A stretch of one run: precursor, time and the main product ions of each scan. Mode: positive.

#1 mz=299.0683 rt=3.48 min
201.0658 8%,
215.0835 10%,
229.0609 4%,
243.0765 100%,
244.0794 17%,
269.0569 4%,
271.0713 37%,
272.0748 6%,
299.0650 11%

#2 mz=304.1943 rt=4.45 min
100.0748 6%,
123.0803 7%,
141.1252 7%,
166.1604 69%,
167.1633 7%,
196.1698 72%,
197.1717 10%,
242.1375 6%,
242.1758 100%,
243.1816 18%

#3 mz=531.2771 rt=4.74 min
126.0221 100%,
128.0185 5%,
141.1272 16%,
266.1427 27%,
267.1454 4%

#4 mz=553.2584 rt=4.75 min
148.0042 100%,
150.0031 6%,
184.1703 16%,
288.1248 78%,
289.1273 12%,
290.1214 5%,
308.1121 12%,
326.1215 27%,
413.1285 5%,
431.1378 14%

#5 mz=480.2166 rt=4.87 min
122.0281 8%,
141.1312 4%,
146.0607 100%,
147.0645 13%,
156.0438 4%,
158.0608 28%,
173.0720 20%,
175.0870 8%,
202.0527 19%,
203.0543 4%,
219.0761 16%,
253.0658 6%,
307.0913 5%,
477.2436 4%

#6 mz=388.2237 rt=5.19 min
95.0244 7%,
137.0595 7%,
155.0856 5%,
163.0397 19%,
164.0418 5%,
173.0974 9%,
181.0507 15%,
190.1234 5%,
213.0660 7%,
215.1183 5%,
216.0548 4%,
231.0772 100%,
232.0786 18%,
232.1458 12%,
233.1492 7%,
248.1050 10%,
347.2694 4%,
372.2635 7%,
388.2289 7%

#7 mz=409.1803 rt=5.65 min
81.0715 6%,
123.0414 8%,
140.0163 6%,
148.0624 6%,
164.0151 7%,
178.0336 7%,
181.0427 9%,
181.0835 8%,
192.0152 7%,
193.0833 6%,
195.0392 13%,
206.0268 51%,
207.0682 6%,
210.0226 24%,
223.0548 94%,
225.0548 7%,
233.0438 7%,
234.0237 13%,
251.1219 6%,
252.0331 52%,
269.0601 100%,
270.0602 10%

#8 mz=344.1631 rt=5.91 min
130.0674 7%,
141.0103 7%,
152.0476 5%,
169.0056 8%,
187.0159 100%,
188.0186 11%,
189.0132 30%,
204.0429 12%

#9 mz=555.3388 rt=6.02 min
116.0706 7%,
123.0416 9%,
179.0676 6%,
181.0847 8%,
193.0790 5%,
195.0959 6%,
197.0842 6%,
256.1913 6%,
278.1765 8%,
295.1494 6%,
297.1314 7%,
300.1565 100%,
301.1588 16%,
535.3371 14%,
553.3055 6%

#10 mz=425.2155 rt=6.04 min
141.1274 4%,
198.1860 100%,
199.1906 14%,
212.2014 14%,
286.2851 4%

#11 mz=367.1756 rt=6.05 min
149.0057 31%,
150.0098 7%,
166.0326 11%,
180.0119 5%,
208.0437 100%,
209.0489 17%,
210.0390 4%,
225.0693 22%,
226.0722 4%

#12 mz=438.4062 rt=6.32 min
120.0439 7%,
121.0628 12%,
143.8297 7%,
193.0866 8%,
198.1861 100%,
199.1911 7%,
212.1997 30%,
213.2031 5%,
255.2421 31%,
299.1657 5%,
418.2460 7%,
438.4055 13%

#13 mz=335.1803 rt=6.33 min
91.0534 4%,
119.0502 11%,
136.0757 100%,
137.0608 35%,
147.0449 9%,
178.0328 6%,
179.0709 28%,
196.0987 13%

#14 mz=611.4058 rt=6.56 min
120.0810 47%,
121.0843 5%,
166.0867 100%,
167.0899 11%,
306.2074 16%

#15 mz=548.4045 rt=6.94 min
124.0881 1%,
181.0853 1%,
193.0842 1%,
221.1152 1%,
242.1790 1%,
280.1924 2%,
347.2675 5%,
362.2789 24%,
363.2632 12%,
364.2645 2%,
391.2598 2%,
408.2850 9%,
409.2852 2%,
433.2646 1%,
486.4076 2%,
504.4147 3%,
548.4030 100%

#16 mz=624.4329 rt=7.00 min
323.2101 100%,
324.2133 20%,
622.0288 12%

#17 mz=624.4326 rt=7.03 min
381.2148 9%,
477.9871 6%,
540.0057 14%,
558.0165 5%,
622.0289 100%

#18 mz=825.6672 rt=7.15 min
115.0868 12%,
210.1857 26%,
227.2125 5%,
255.2072 31%,
256.2054 5%,
273.2179 100%,
274.2211 16%,
395.3271 11%,
413.3381 90%,
414.3415 23%

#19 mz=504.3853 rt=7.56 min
136.0412 5%,
153.0692 4%,
165.0710 6%,
179.0871 9%,
198.1859 53%,
199.1910 9%,
207.1176 9%,
212.2005 8%,
224.1446 36%,
346.2575 7%,
347.2367 10%,
364.2636 100%,
365.2659 20%,
366.2587 5%,
391.3275 5%,
504.3839 15%

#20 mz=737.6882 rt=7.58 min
212.2016 28%,
229.2282 69%,
230.2314 10%,
369.3488 100%,
370.3518 25%

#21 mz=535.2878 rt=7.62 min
120.9961 5%,
122.0271 8%,
135.0114 20%,
136.0431 12%,
141.1276 6%,
168.0142 6%,
210.1511 8%,
255.0486 16%,
260.1319 67%,
261.1362 10%,
262.1464 10%,
274.1481 100%,
275.1498 16%,
276.1625 18%,
395.1687 14%

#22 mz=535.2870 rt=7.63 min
102.9884 5%,
120.9948 9%,
123.0436 7%,
135.0113 30%,
136.0420 12%,
137.0466 6%,
141.1262 9%,
150.9871 5%,
151.9894 9%,
168.0138 7%,
178.0034 5%,
192.0151 7%,
214.1299 5%,
244.1386 7%,
255.0474 16%,
260.1332 53%,
261.1407 5%,
262.1487 9%,
274.1471 100%,
275.1539 12%,
276.1627 11%,
395.1678 12%

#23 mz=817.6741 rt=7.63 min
391.3307 73%,
392.3339 16%,
449.3356 100%,
450.3389 24%,
451.3423 4%

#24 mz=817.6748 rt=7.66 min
391.3307 58%,
392.3349 14%,
449.3355 100%,
450.3388 28%,
451.3429 5%

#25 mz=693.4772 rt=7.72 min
123.0414 2%,
123.0802 3%,
181.0857 3%,
209.0838 4%,
263.1636 3%,
277.1418 2%,
391.3344 12%,
693.4750 100%

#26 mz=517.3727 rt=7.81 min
260.1329 3%,
262.1498 3%,
463.3430 3%,
517.3705 100%

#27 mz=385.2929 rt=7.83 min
99.0461 5%,
123.0435 6%,
154.1583 8%,
164.0753 4%,
197.0773 4%,
226.2180 10%,
228.1630 15%,
229.1604 6%,
243.2438 11%,
385.2926 100%

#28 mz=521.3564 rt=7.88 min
253.1035 3%,
260.1335 11%,
265.1044 3%,
277.1474 3%,
292.1901 5%,
518.3717 14%,
519.3773 6%,
521.3553 100%

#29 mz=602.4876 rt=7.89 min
181.0803 4%,
195.1093 4%,
211.0935 3%,
249.1275 3%,
291.1289 3%,
329.1576 3%,
371.1682 3%,
602.4882 100%

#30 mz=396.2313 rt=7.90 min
91.0308 12%,
103.0536 5%,
120.0805 100%,
121.0840 13%,
196.1699 9%,
209.0810 5%,
237.1135 4%,
242.1779 12%,
256.1113 23%,
258.1069 6%

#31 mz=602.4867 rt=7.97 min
123.0801 2%,
159.0935 4%,
168.0661 4%,
179.1085 3%,
193.0857 2%,
209.0764 3%,
299.2142 7%,
308.1884 3%,
602.4871 100%

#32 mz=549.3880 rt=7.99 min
209.0807 5%,
277.1335 7%,
320.2245 7%,
547.3682 8%,
549.3879 100%

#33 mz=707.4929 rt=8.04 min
123.0424 3%,
193.0854 2%,
195.0987 3%,
249.1073 2%,
291.1573 2%,
351.1800 2%,
423.2113 2%,
707.4905 100%

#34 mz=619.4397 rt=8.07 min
186.9593 1%,
197.0751 1%,
267.9427 1%,
277.1433 1%,
291.9423 1%,
331.9502 1%,
333.9457 1%,
351.9564 1%,
353.9533 1%,
393.9739 2%,
413.9830 1%,
415.9703 2%,
416.9528 1%,
455.9871 3%,
475.9930 2%,
477.9888 4%,
478.9735 1%,
540.0043 10%,
541.0071 1%,
558.0168 4%,
619.4391 100%

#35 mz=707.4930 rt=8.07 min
123.0437 3%,
181.0829 2%,
297.1401 1%,
311.1463 1%,
707.4897 100%

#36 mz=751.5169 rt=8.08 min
137.0595 4%,
197.0831 4%,
206.0724 6%,
207.0795 4%,
221.1168 4%,
230.0749 4%,
232.0909 12%,
233.0933 4%,
234.0872 6%,
249.1177 10%,
251.1123 11%,
275.0972 6%,
276.0781 11%,
277.0889 5%,
278.0782 6%,
293.1093 7%,
367.1458 5%,
389.2365 26%,
390.2370 11%,
391.2384 8%,
433.2237 11%,
751.5175 100%

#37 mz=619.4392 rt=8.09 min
123.0409 1%,
167.9438 1%,
204.9754 1%,
269.9442 1%,
289.9453 1%,
291.9389 1%,
331.9543 2%,
351.9612 1%,
393.9715 2%,
413.9785 2%,
415.9791 1%,
455.9845 2%,
457.9875 1%,
475.9925 2%,
477.9507 1%,
477.9908 4%,
496.0074 1%,
540.0098 12%,
541.0048 1%,
558.0157 4%,
617.4035 1%,
619.4385 100%

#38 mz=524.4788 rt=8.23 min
123.0420 4%,
133.0862 4%,
164.0722 9%,
183.1893 4%,
184.1700 100%,
185.1698 9%,
186.1745 5%,
198.1861 8%,
255.2435 41%,
256.2481 9%,
260.1325 5%,
295.1525 5%,
380.3634 48%,
381.3580 23%,
382.3530 4%,
398.3750 46%,
399.3780 9%,
524.4750 6%

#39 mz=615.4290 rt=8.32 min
123.0402 5%,
124.0461 5%,
133.0850 5%,
137.0969 5%,
141.1293 5%,
146.0582 17%,
158.0609 100%,
159.0614 11%,
159.0953 15%,
175.0899 26%,
183.0621 5%,
251.1288 5%,
253.1061 5%,
267.1162 9%,
299.2114 5%,
301.1294 5%,
313.1633 5%,
315.2089 27%,
353.1611 5%,
415.2515 5%,
458.2849 7%,
459.2820 6%

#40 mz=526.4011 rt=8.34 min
86.0602 84%,
87.0633 6%,
139.0753 5%,
144.0806 100%,
161.1063 14%,
181.0843 6%,
211.1238 43%,
212.1096 6%,
212.1266 13%,
229.1339 8%,
283.1172 5%,
284.2029 6%,
285.2040 4%,
301.2290 27%,
368.2697 66%,
369.2646 14%,
370.2719 5%,
526.4008 6%

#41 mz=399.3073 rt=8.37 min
209.0787 5%,
237.1102 5%,
246.1272 11%,
399.3087 100%

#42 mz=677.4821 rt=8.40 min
121.0641 1%,
123.0399 1%,
136.0779 2%,
253.1423 1%,
275.1638 2%,
307.1574 1%,
506.2828 1%,
677.4793 100%

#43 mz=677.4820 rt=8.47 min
123.0416 3%,
181.0822 4%,
193.0841 4%,
195.0963 3%,
197.0774 5%,
237.1164 3%,
263.1238 3%,
433.3192 3%,
677.4830 100%

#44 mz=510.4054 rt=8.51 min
123.0402 6%,
123.1178 6%,
144.0809 100%,
145.0859 22%,
161.1050 8%,
163.0794 6%,
165.0909 5%,
181.0835 6%,
185.1092 5%,
193.0859 6%,
205.1240 5%,
210.1866 80%,
211.1854 16%,
284.2039 7%,
301.2273 22%,
302.2340 8%,
311.1498 6%,
325.2294 5%

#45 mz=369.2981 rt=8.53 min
123.0425 5%,
123.0798 3%,
183.0646 4%,
209.0788 5%,
212.1450 3%,
212.2045 10%,
229.2306 8%,
237.1093 5%,
367.1537 3%,
369.2988 100%

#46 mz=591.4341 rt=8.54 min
589.4281 100%,
591.4346 92%

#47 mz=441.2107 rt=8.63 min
99.0787 36%,
113.0612 33%,
123.0413 88%,
123.0812 42%,
181.0823 55%,
197.0759 54%,
209.0782 100%,
237.1101 69%,
251.1219 32%,
255.1214 33%,
439.2022 43%

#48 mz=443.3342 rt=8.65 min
121.0655 3%,
123.0403 6%,
179.0681 5%,
183.0624 4%,
237.1098 10%,
443.3344 100%

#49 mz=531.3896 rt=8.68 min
123.0418 3%,
179.0669 3%,
195.0952 3%,
249.1507 3%,
265.1010 4%,
323.2101 31%,
324.2159 10%,
349.1804 3%,
463.3291 4%,
531.3862 100%

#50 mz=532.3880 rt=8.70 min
323.2092 28%,
324.2147 5%,
463.3273 1%,
532.3876 100%

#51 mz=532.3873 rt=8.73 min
323.2100 34%,
324.2131 10%,
463.3342 1%,
532.3864 100%

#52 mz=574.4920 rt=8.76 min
123.0402 16%,
165.0527 12%,
197.0776 12%,
221.1158 13%,
255.1185 11%,
269.1331 12%,
307.1510 12%,
574.4954 100%

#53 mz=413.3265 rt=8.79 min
123.0407 9%,
209.0824 8%,
223.0960 6%,
254.1888 13%,
255.1204 5%,
255.1949 8%,
413.3226 100%

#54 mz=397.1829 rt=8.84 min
109.1012 31%,
123.0424 54%,
123.1137 34%,
179.1046 30%,
209.0773 53%,
223.0934 70%,
240.1768 100%,
395.2013 31%

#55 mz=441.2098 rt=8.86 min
99.0826 37%,
109.1035 77%,
121.0616 40%,
121.1004 38%,
123.0430 100%,
123.1149 43%,
151.1097 47%,
151.1481 59%,
165.0512 69%,
179.1096 47%,
181.0835 78%,
193.0839 37%,
195.0984 47%,
209.0791 96%,
221.1156 45%,
235.1292 85%,
295.1079 46%,
295.1552 44%,
311.1495 37%

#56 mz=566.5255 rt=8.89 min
141.1281 4%,
196.1696 9%,
198.1861 100%,
199.1873 9%,
212.2014 8%,
267.2479 6%,
269.2591 80%,
270.2632 16%,
406.3774 7%,
408.3958 69%,
409.3914 24%,
410.3852 5%,
424.3857 5%,
426.4078 58%,
427.4085 22%,
566.5319 9%

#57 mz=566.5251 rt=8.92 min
198.1857 100%,
199.1887 11%,
212.2020 10%,
269.2594 79%,
270.2625 12%,
408.3957 63%,
409.3896 23%,
426.4061 65%,
427.4091 18%,
566.5250 10%

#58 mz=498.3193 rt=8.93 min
109.1034 10%,
123.0409 18%,
125.0533 10%,
181.0813 14%,
207.0972 9%,
209.0782 15%,
253.1075 15%,
255.1207 11%,
267.1182 10%,
440.3153 81%,
441.3119 24%,
498.3210 100%

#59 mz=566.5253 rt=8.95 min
198.1857 100%,
199.1889 13%,
212.2014 9%,
269.2593 78%,
270.2626 15%,
408.3951 71%,
409.3919 26%,
410.3883 5%,
426.4058 74%,
427.4092 22%,
566.5257 11%

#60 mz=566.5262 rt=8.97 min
141.1275 5%,
198.1858 100%,
199.1891 15%,
212.2014 11%,
269.2595 76%,
270.2629 14%,
408.3957 74%,
409.3916 27%,
410.3886 6%,
426.4062 75%,
427.4094 22%,
566.5262 8%

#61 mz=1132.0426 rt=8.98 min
198.1858 7%,
269.2595 40%,
270.2628 7%,
408.3955 32%,
409.3954 10%,
426.4060 19%,
427.4091 5%,
566.5261 100%,
567.5291 40%,
568.5324 8%

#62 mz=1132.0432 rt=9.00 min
198.1862 7%,
269.2596 46%,
270.2628 8%,
408.3957 36%,
409.3957 11%,
426.4063 21%,
427.4094 7%,
566.5263 100%,
567.5294 36%,
568.5325 7%

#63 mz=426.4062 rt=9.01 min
123.0423 13%,
141.1289 12%,
142.1276 5%,
181.0827 8%,
197.2033 8%,
198.1855 100%,
199.1873 9%,
212.2016 16%,
223.0945 5%,
237.1113 7%,
286.2863 7%,
409.3844 11%,
410.3789 6%,
426.4051 40%

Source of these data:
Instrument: maXis
Run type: standard
Method: LC-MS/MS positive mode, maXis Q-ToF
Material: synthetic N-acyl amide mixture from C9:0 fatty acid
Dataset: Synthetic mixtures of acyl amides
Keywords: acyl amides, lipid
Repository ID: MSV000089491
